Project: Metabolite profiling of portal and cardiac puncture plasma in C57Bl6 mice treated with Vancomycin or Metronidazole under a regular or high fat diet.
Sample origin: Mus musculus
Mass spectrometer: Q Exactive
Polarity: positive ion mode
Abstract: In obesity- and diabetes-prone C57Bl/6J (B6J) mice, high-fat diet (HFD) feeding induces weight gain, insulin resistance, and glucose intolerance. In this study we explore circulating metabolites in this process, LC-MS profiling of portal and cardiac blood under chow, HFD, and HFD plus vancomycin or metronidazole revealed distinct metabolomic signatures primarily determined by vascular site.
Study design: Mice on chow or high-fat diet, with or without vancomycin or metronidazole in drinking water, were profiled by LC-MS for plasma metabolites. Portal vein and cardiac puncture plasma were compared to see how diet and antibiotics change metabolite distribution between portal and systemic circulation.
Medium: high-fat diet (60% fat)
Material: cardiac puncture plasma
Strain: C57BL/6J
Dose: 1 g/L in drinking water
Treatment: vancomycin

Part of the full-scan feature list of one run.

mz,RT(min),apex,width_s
122.096,4.64,2.3e5,12
228.267,4.64,2.2e5,8
145.049,4.65,5.5e5,12
162.075,4.65,5.4e5,9
285.088,4.65,4.2e5,9
276.072,4.65,3.3e5,7
210.096,4.65,2.6e5,8
333.332,4.65,2.4e5,6
240.150,4.65,1.7e5,5
171.185,4.65,1.7e5,12
85.028,4.65,6.8e5,12
127.038,4.65,4.9e5,12
186.221,4.65,3.9e5,7
131.162,4.65,2.5e5,14
102.127,4.66,7.7e5,16
262.178,4.66,5.5e5,14
261.129,4.66,2.9e5,6
342.137,4.66,2.3e5,2
74.096,4.67,2.6e6,2
80.020,4.67,2.2e6,1
81.025,4.67,8.6e5,1
246.058,4.67,1.8e5,10
97.028,4.69,3.3e5,9
184.026,4.69,3.1e5,2
282.277,4.69,3.0e5,2
139.053,4.69,3.4e5,2
81.019,4.70,8.6e5,2
198.042,4.70,6.1e5,2
154.016,4.70,4.9e5,2
516.294,4.70,4.5e5,1
464.279,4.70,3.7e5,2
226.036,4.70,2.1e6,2
533.322,4.70,9.4e5,1
480.274,4.70,8.7e5,2
208.026,4.70,8.1e5,1
144.981,4.71,6.2e5,1
498.285,4.71,3.2e5,2
157.027,4.71,1.2e6,2
408.446,4.72,3.1e5,2
160.065,4.72,3.6e5,4
218.046,4.74,9.3e5,2
160.183,4.74,4.5e5,5
161.026,4.74,9.7e5,2
640.505,4.74,5.5e5,3
408.434,4.74,3.4e5,1
640.496,4.75,8.0e5,3
239.147,4.75,2.7e6,9
259.073,4.75,1.1e6,2
168.064,4.75,9.5e5,3
160.124,4.76,8.0e5,2
322.140,4.76,5.0e5,2
256.173,4.76,1.3e6,6
408.442,4.77,4.3e5,3
391.099,4.78,1.3e6,2
83.016,4.78,1.0e6,3
240.179,4.78,4.4e5,4
151.095,4.78,1.0e6,2
160.033,4.79,1.6e6,3
616.171,4.79,5.0e5,2
263.071,4.80,4.9e5,3
101.003,4.81,2.0e6,9
160.122,4.81,9.4e5,9
204.048,4.82,1.3e6,2
640.494,4.82,9.9e5,4
151.060,4.83,8.3e5,3
408.443,4.83,3.2e5,1
79.039,4.84,1.5e6,2
160.180,4.84,3.2e5,6
640.484,4.86,6.5e5,3
160.030,4.86,1.2e6,6
137.039,4.86,1.1e6,3
79.031,4.87,1.6e6,5
79.031,4.87,2.0e6,1
79.011,4.87,2.0e6,6
79.040,4.87,9.7e5,7
160.024,4.87,6.2e5,4
273.082,4.88,2.5e6,5
295.064,4.88,1.2e6,2
139.049,4.88,6.6e5,3
162.075,4.89,1.4e6,1
616.171,4.89,8.1e5,2
408.453,4.89,3.2e5,3
163.059,4.90,1.4e6,11
85.028,4.90,1.8e6,8
127.038,4.90,1.1e6,9
97.028,4.90,7.6e5,7
383.113,4.90,6.0e5,3
145.049,4.91,2.2e6,9
199.099,4.91,1.4e6,6
410.048,4.91,4.9e5,2
151.061,4.91,4.7e5,1
335.003,4.91,2.7e5,3
160.063,4.91,1.9e5,3
204.055,4.91,2.4e6,10
175.001,4.91,6.4e5,2
239.992,4.91,2.0e5,2
160.123,4.92,3.8e5,2
271.090,4.93,1.7e6,7
109.028,4.94,4.3e5,7
259.102,4.94,3.0e5,3
118.064,4.94,4.0e5,2
427.105,4.94,3.8e5,1
386.143,4.94,3.2e5,2
122.043,4.94,1.7e5,2
533.322,4.95,8.6e5,2
200.100,4.95,3.4e5,2
119.034,4.95,1.7e5,2
275.991,4.96,2.7e5,5
366.098,4.96,6.3e5,6
219.025,4.96,3.3e5,2
139.052,4.96,2.3e5,3
244.077,4.97,1.0e6,8
205.055,4.97,4.9e5,3
137.035,4.97,3.2e5,2
126.021,4.97,3.0e5,2
344.225,4.97,2.8e5,1
137.041,4.97,1.4e6,3
344.079,4.97,5.5e5,3
270.083,4.97,3.7e5,5
244.153,4.97,3.0e5,1
360.147,4.98,4.3e5,1
204.085,4.98,2.4e5,4
342.137,4.98,2.6e5,2
130.049,4.99,2.4e5,2
651.529,4.99,4.7e5,2
136.039,4.99,1.3e6,5
625.513,4.99,1.0e6,4
137.051,4.99,9.0e5,3
137.054,4.99,4.2e5,6
154.062,4.99,3.8e5,3
653.541,4.99,2.8e5,2
341.302,5.00,1.9e5,3
81.025,5.02,1.2e6,1
227.149,5.02,6.8e5,4
623.498,5.03,2.5e5,3
613.513,5.03,2.3e5,2
580.411,5.03,2.2e5,2
248.111,5.03,2.1e5,2
114.065,5.03,1.8e5,1
599.499,5.04,2.4e6,3
81.025,5.04,9.6e5,2
660.465,5.04,2.2e5,2
268.116,5.06,1.8e5,2
151.096,5.07,8.4e5,70
474.324,5.07,2.8e5,4
551.391,5.07,2.2e5,3
603.530,5.07,2.4e6,3
601.515,5.07,9.4e5,3
466.172,5.07,1.9e5,3
269.099,5.08,5.8e5,5
181.052,5.08,2.3e5,4
522.371,5.08,2.1e5,2
136.061,5.09,1.2e6,5
80.020,5.09,2.5e6,3
152.056,5.10,4.7e5,4
342.137,5.10,3.7e5,1
577.515,5.10,3.4e5,3
79.029,5.10,2.2e5,3
226.127,5.10,2.1e5,4
575.499,5.11,1.6e6,3
416.282,5.11,3.2e5,5
456.150,5.11,2.2e5,3
602.926,5.11,2.0e5,6
74.096,5.11,1.7e6,2
631.445,5.11,2.7e5,3
190.106,5.12,3.8e5,7
602.425,5.13,3.3e5,6
172.096,5.13,3.3e5,8
202.052,5.13,3.0e5,4
391.098,5.13,4.3e5,3
100.075,5.13,2.2e5,69
366.099,5.13,3.4e5,1
307.024,5.13,2.3e5,4
159.027,5.14,2.9e5,4
291.067,5.14,1.8e5,3
260.072,5.14,3.8e5,4
126.054,5.14,2.2e5,4
239.147,5.15,1.6e6,23
263.072,5.15,5.6e5,5
573.404,5.15,2.7e5,7
256.174,5.15,6.4e5,19
284.204,5.16,3.0e5,21
305.154,5.16,1.8e5,5
300.199,5.16,2.4e6,8
298.112,5.16,1.4e6,5
328.230,5.16,3.6e5,7
283.173,5.17,1.2e6,7
240.179,5.17,3.7e5,66
366.099,5.17,2.5e5,2
168.122,5.17,2.0e5,7
682.477,5.17,1.8e5,5
80.020,5.18,1.5e6,6
320.094,5.18,3.1e5,6
544.384,5.18,2.5e5,8
166.071,5.19,4.6e5,6
358.241,5.19,2.4e5,5
259.077,5.20,3.0e5,10
258.069,5.20,1.8e5,8
103.050,5.21,2.2e6,4
85.039,5.21,2.5e5,25
653.959,5.21,1.8e5,6
83.060,5.22,1.0e6,31
81.025,5.22,3.9e5,3
196.125,5.22,1.8e5,28
273.046,5.23,1.7e6,10
653.458,5.23,2.5e5,7
130.158,5.23,9.9e5,15
217.080,5.23,3.2e5,7
624.437,5.23,2.8e5,7
505.386,5.23,2.5e5,3
235.091,5.24,2.3e6,7
74.096,5.24,2.3e6,11
342.137,5.24,4.6e5,1
180.086,5.24,4.5e5,1
147.075,5.24,4.0e5,1
86.023,5.24,3.8e5,7
75.055,5.24,3.3e5,6
132.076,5.24,2.6e5,1
114.065,5.24,2.2e5,11
182.103,5.24,1.7e5,1
138.048,5.24,1.7e5,1
98.511,5.24,2.0e5,1
515.363,5.25,1.9e5,6
103.050,5.26,2.2e6,3
238.092,5.26,3.2e5,6
81.025,5.26,3.4e5,2
624.938,5.26,1.9e5,6
158.026,5.27,1.2e6,74
595.417,5.28,2.4e5,8
257.111,5.29,3.7e5,5
140.999,5.30,4.4e5,72
130.158,5.30,9.3e5,1
81.025,5.31,2.7e5,3
704.490,5.31,1.7e5,6
114.091,5.31,2.1e5,66
296.043,5.31,1.8e5,17
80.020,5.32,1.1e6,2
550.625,5.32,1.1e6,4
196.153,5.32,3.3e5,24
203.051,5.33,1.7e6,7
102.127,5.33,3.6e5,35
130.158,5.34,9.2e5,3
233.061,5.34,6.6e5,5
522.594,5.34,3.1e5,4
675.469,5.34,1.9e5,7
190.049,5.38,7.7e5,3
173.077,5.38,2.4e5,18
646.450,5.38,2.2e5,8
80.020,5.38,8.6e5,1
86.096,5.38,1.8e5,1
211.042,5.39,2.4e5,9
306.078,5.39,5.5e5,5
74.096,5.39,2.3e6,3
152.056,5.39,2.9e5,5
527.399,5.39,2.8e5,3
460.308,5.39,2.2e5,5
244.060,5.39,1.9e5,6
130.158,5.40,9.4e5,2
80.020,5.40,8.1e5,6
220.062,5.40,3.4e5,7
130.049,5.40,1.9e5,10
74.096,5.41,2.2e6,2
284.097,5.41,4.6e5,5
245.081,5.43,3.1e5,6
203.978,5.43,2.9e5,5
120.011,5.43,2.5e5,5
203.034,5.43,3.0e5,5
183.112,5.44,1.3e6,4
219.009,5.44,2.9e5,5
74.096,5.44,2.3e6,5
226.109,5.44,3.5e5,5
246.179,5.44,1.7e5,4
708.141,5.45,1.4e6,4
155.053,5.45,8.0e5,3
248.062,5.45,4.5e5,3
465.166,5.45,3.6e5,3
617.429,5.45,2.2e5,6
181.052,5.46,8.6e5,6
260.051,5.46,2.1e5,5
312.128,5.46,4.3e5,4
451.154,5.46,2.4e5,3
226.081,5.47,1.8e6,5
222.096,5.47,1.2e6,13
112.050,5.47,2.9e5,5
138.054,5.47,2.2e5,13
204.085,5.48,1.4e6,14
83.060,5.48,7.1e5,3
133.071,5.48,1.9e5,4
798.533,5.48,1.8e5,3
697.483,5.48,1.7e5,7
86.282,5.49,2.1e5,3
774.535,5.49,1.3e6,3
140.106,5.49,2.4e5,14
772.520,5.49,1.9e5,3
130.158,5.50,6.9e5,3
762.535,5.50,2.1e5,3
227.084,5.50,1.9e5,5
83.168,5.52,2.4e5,2
344.225,5.53,1.9e6,6
790.531,5.53,1.5e6,3
327.199,5.53,2.5e5,6
549.413,5.53,2.4e5,3
724.521,5.53,2.2e6,3
792.546,5.54,2.2e6,3
387.355,5.54,1.8e5,4
725.525,5.55,1.0e6,3
205.067,5.55,1.2e6,10
360.336,5.55,1.2e6,4
668.463,5.55,1.9e5,7
639.442,5.56,1.9e5,7
766.529,5.56,2.6e6,4
385.086,5.56,1.7e6,4
782.598,5.56,1.2e6,5
136.061,5.56,8.3e5,4
428.246,5.56,2.2e5,10
85.393,5.56,1.9e5,3
388.391,5.56,5.1e5,3
267.153,5.57,7.0e5,7
81.016,5.57,2.8e6,2
130.158,5.57,7.5e5,3
186.075,5.57,3.8e5,13
84.945,5.58,2.7e5,3
762.499,5.58,2.6e5,4
784.608,5.58,1.9e5,6
84.943,5.58,1.8e5,3
80.024,5.58,1.2e6,5
780.581,5.58,9.4e5,9
83.060,5.59,6.6e5,41
81.017,5.59,2.7e6,6
728.552,5.59,7.2e5,4
332.307,5.59,3.0e5,6
474.203,5.59,1.8e5,4
740.516,5.60,2.9e6,3
394.321,5.60,1.7e5,4
771.561,5.60,2.0e5,5
726.537,5.61,7.0e5,4
342.370,5.61,2.4e5,4
700.521,5.61,7.7e5,3
307.163,5.61,1.9e5,3
276.068,5.62,7.1e5,4
745.493,5.62,3.7e5,3
74.096,5.63,2.2e6,4
758.598,5.63,6.5e5,3
742.532,5.63,2.1e6,3
82.726,5.63,1.9e5,3
368.286,5.64,2.2e5,4
393.308,5.64,1.9e5,4
366.289,5.64,5.8e5,4
185.127,5.65,1.1e6,4
173.091,5.65,4.2e5,4
581.329,5.65,2.1e5,3
730.568,5.65,2.3e6,3
348.323,5.66,2.4e5,6
732.583,5.66,9.1e5,4
760.612,5.66,3.0e5,4
428.186,5.66,2.1e5,4
74.096,5.67,2.2e6,2
80.024,5.67,1.2e6,7
130.158,5.67,8.3e5,5
226.142,5.67,3.9e5,7
571.425,5.67,2.8e5,4
110.019,5.67,6.0e5,4
702.537,5.67,4.5e5,4
184.985,5.67,3.5e5,7
677.241,5.68,3.6e5,6
224.010,5.68,1.8e5,5
172.955,5.68,3.4e5,3
98.511,5.68,2.8e5,4
141.958,5.69,1.7e6,4
159.968,5.69,5.8e5,4
270.313,5.69,4.7e5,4
704.552,5.69,4.2e5,4
619.441,5.69,2.8e5,3
180.989,5.69,2.6e5,4
81.017,5.69,2.5e6,1
665.484,5.69,2.9e5,3
223.987,5.69,2.7e5,37
340.355,5.70,1.6e6,5
254.158,5.70,3.2e5,13
374.339,5.72,4.7e5,4
262.178,5.73,3.2e5,7
74.096,5.73,2.6e6,4
361.271,5.73,4.3e5,3
621.298,5.73,2.1e5,3
468.438,5.74,5.3e5,3
157.060,5.74,6.2e5,4
335.092,5.74,2.4e5,6
256.298,5.74,2.4e5,4
242.282,5.75,2.4e5,5
417.072,5.77,2.2e5,3
74.096,5.78,2.9e6,2
440.407,5.78,1.0e6,3
516.191,5.78,6.8e5,5
314.339,5.78,1.8e5,4
80.024,5.78,9.7e5,1
496.204,5.78,3.0e5,5
346.308,5.79,1.8e6,4
258.107,5.79,5.3e5,5
441.410,5.79,3.4e5,3
286.308,5.79,2.3e5,4
